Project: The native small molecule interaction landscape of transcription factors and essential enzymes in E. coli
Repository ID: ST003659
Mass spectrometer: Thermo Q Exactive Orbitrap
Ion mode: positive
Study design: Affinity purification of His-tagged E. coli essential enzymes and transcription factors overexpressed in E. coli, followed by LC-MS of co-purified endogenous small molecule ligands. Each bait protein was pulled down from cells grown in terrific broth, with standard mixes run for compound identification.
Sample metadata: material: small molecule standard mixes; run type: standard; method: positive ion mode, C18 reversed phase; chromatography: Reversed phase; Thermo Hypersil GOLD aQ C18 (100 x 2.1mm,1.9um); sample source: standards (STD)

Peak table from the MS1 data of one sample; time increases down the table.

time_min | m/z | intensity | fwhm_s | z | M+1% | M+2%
5.09 | 252.196 | 8.7e4 | 6 | - | - | -
5.09 | 298.347 | 8.1e4 | 9 | - | - | -
5.09 | 247.227 | 5.1e4 | 4 | - | - | -
5.09 | 362.927 | 4.1e4 | 24 | - | - | -
5.09 | 243.196 | 2.6e4 | 52 | - | - | -
5.09 | 296.193 | 2.0e4 | 9 | - | - | -
5.09 | 197.190 | 1.8e4 | 8 | - | - | -
5.11 | 395.278 | 3.3e4 | 26 | - | - | -
5.13 | 243.138 | 1.5e5 | 7 | - | - | -
5.13 | 604.386 | 6.5e4 | 4 | - | - | -
5.13 | 214.217 | 4.1e4 | 14 | - | - | -
5.13 | 474.301 | 3.6e4 | 8 | - | - | -
5.13 | 357.264 | 2.7e4 | 17 | - | - | -
5.13 | 329.269 | 2.4e4 | 6 | - | - | -
5.13 | 245.079 | 2.0e4 | 39 | - | - | -
5.13 | 155.070 | 1.9e4 | 31 | - | - | -
5.15 | 258.243 | 1.9e5 | 6 | - | - | -
5.15 | 304.249 | 1.1e5 | 6 | - | - | -
5.15 | 481.322 | 1.1e5 | 6 | 1 | 34 | -
5.15 | 289.157 | 8.9e4 | 7 | - | - | -
5.15 | 387.147 | 8.0e4 | 6 | - | - | -
5.15 | 249.164 | 7.0e4 | 8 | - | - | -
5.15 | 290.160 | 4.0e4 | 46 | - | - | -
5.15 | 646.032 | 2.8e4 | 6 | - | - | -
5.15 | 343.284 | 2.0e4 | 6 | - | - | -
5.15 | 320.257 | 2.0e4 | 12 | - | - | -
5.15 | 397.295 | 1.7e4 | 10 | - | - | -
5.17 | 287.222 | 1.5e5 | 8 | 1 | 16 | -
5.17 | 358.197 | 1.0e5 | 4 | - | - | -
5.17 | 226.159 | 4.8e4 | 6 | - | - | -
5.17 | 357.300 | 2.1e4 | 17 | - | - | -
5.17 | 383.316 | 2.0e4 | 11 | - | - | -
5.17 | 293.230 | 2.0e4 | 4 | - | - | -
5.17 | 242.248 | 1.9e4 | 8 | - | - | -
5.17 | 369.300 | 1.9e4 | 4 | - | - | -
5.17 | 465.320 | 1.6e4 | 9 | - | - | -
5.19 | 282.280 | 1.7e5 | 11 | 1 | 21 | -
5.19 | 279.232 | 1.6e5 | 78 | 1 | 19 | -
5.19 | 329.160 | 1.2e5 | 6 | - | - | -
5.19 | 361.223 | 4.7e4 | 6 | - | - | -
5.19 | 448.291 | 2.8e4 | 6 | - | - | -
5.19 | 409.257 | 2.6e4 | 20 | - | - | -
5.19 | 369.264 | 2.5e4 | 42 | - | - | -
5.19 | 185.081 | 2.1e4 | 21 | - | - | -
5.20 | 339.196 | 9.0e4 | 7 | - | - | -
5.20 | 235.206 | 6.5e4 | 62 | - | - | -
5.20 | 245.175 | 2.7e4 | 9 | - | - | -
5.20 | 298.246 | 2.2e4 | 19 | - | - | -
5.20 | 271.209 | 2.1e4 | 42 | - | - | -
5.22 | 738.444 | 1.9e5 | 4 | 1 | 50 | -
5.22 | 437.226 | 6.0e4 | 10 | - | - | -
5.22 | 743.399 | 5.4e4 | 4 | - | - | -
5.22 | 298.275 | 3.9e4 | 39 | - | - | -
5.22 | 359.222 | 3.4e4 | 19 | - | - | -
5.22 | 265.106 | 1.8e4 | 26 | - | - | -
5.24 | 319.226 | 8.1e4 | 28 | - | - | -
5.24 | 229.159 | 6.7e4 | 7 | - | - | -
5.24 | 264.196 | 2.7e4 | 4 | - | - | -
5.24 | 399.216 | 1.7e4 | 7 | - | - | -
5.24 | 279.102 | 1.7e4 | 8 | - | - | -
5.26 | 390.285 | 3.8e4 | 10 | - | - | -
5.26 | 226.098 | 3.4e4 | 7 | - | - | -
5.26 | 532.343 | 3.3e4 | 9 | - | - | -
5.26 | 423.273 | 1.9e4 | 10 | - | - | -
5.26 | 250.125 | 1.9e4 | 8 | - | - | -
5.26 | 264.241 | 1.7e4 | 6 | - | - | -
5.28 | 387.322 | 9.4e4 | 7 | - | - | -
5.28 | 308.295 | 5.2e4 | 10 | - | - | -
5.28 | 270.279 | 3.2e4 | 6 | - | - | -
5.28 | 363.196 | 3.0e4 | 12 | - | - | -
5.28 | 285.185 | 2.9e4 | 4 | - | - | -
5.28 | 365.305 | 2.3e4 | 13 | - | - | -
5.28 | 347.295 | 1.8e4 | 12 | - | - | -
5.28 | 482.405 | 1.7e4 | 7 | - | - | -
5.28 | 321.132 | 1.7e4 | 16 | - | - | -
5.28 | 388.255 | 1.6e4 | 11 | - | - | -
5.30 | 277.125 | 1.5e5 | 6 | - | - | -
5.30 | 371.327 | 1.4e5 | 9 | 1 | 27 | -
5.30 | 325.257 | 2.4e4 | 41 | - | - | -
5.30 | 333.242 | 2.1e4 | 28 | - | - | -
5.30 | 205.159 | 1.6e4 | 8 | - | - | -
5.31 | 409.383 | 1.2e5 | 6 | 1 | 27 | -
5.31 | 223.206 | 1.1e5 | 14 | - | - | -
5.31 | 163.148 | 8.3e4 | 11 | - | - | -
5.31 | 268.264 | 7.0e4 | 9 | - | - | -
5.31 | 324.290 | 5.7e4 | 10 | - | - | -
5.31 | 372.348 | 5.3e4 | 4 | - | - | -
5.31 | 766.438 | 5.1e4 | 6 | - | - | -
5.31 | 354.337 | 5.0e4 | 4 | - | - | -
5.31 | 306.189 | 4.3e4 | 4 | - | - | -
5.31 | 316.285 | 3.1e4 | 8 | - | - | -
5.31 | 369.282 | 2.8e4 | 57 | - | - | -
5.31 | 423.309 | 2.2e4 | 13 | - | - | -
5.31 | 297.205 | 1.7e4 | 4 | - | - | -
5.33 | 253.216 | 1.2e5 | 60 | 1 | 16 | -
5.33 | 295.091 | 8.0e4 | 8 | - | - | -
5.33 | 313.102 | 6.1e4 | 6 | - | - | -
5.33 | 397.332 | 3.4e4 | 15 | - | - | -
5.33 | 222.222 | 3.1e4 | 6 | - | - | -
5.33 | 279.126 | 2.7e4 | 4 | - | - | -
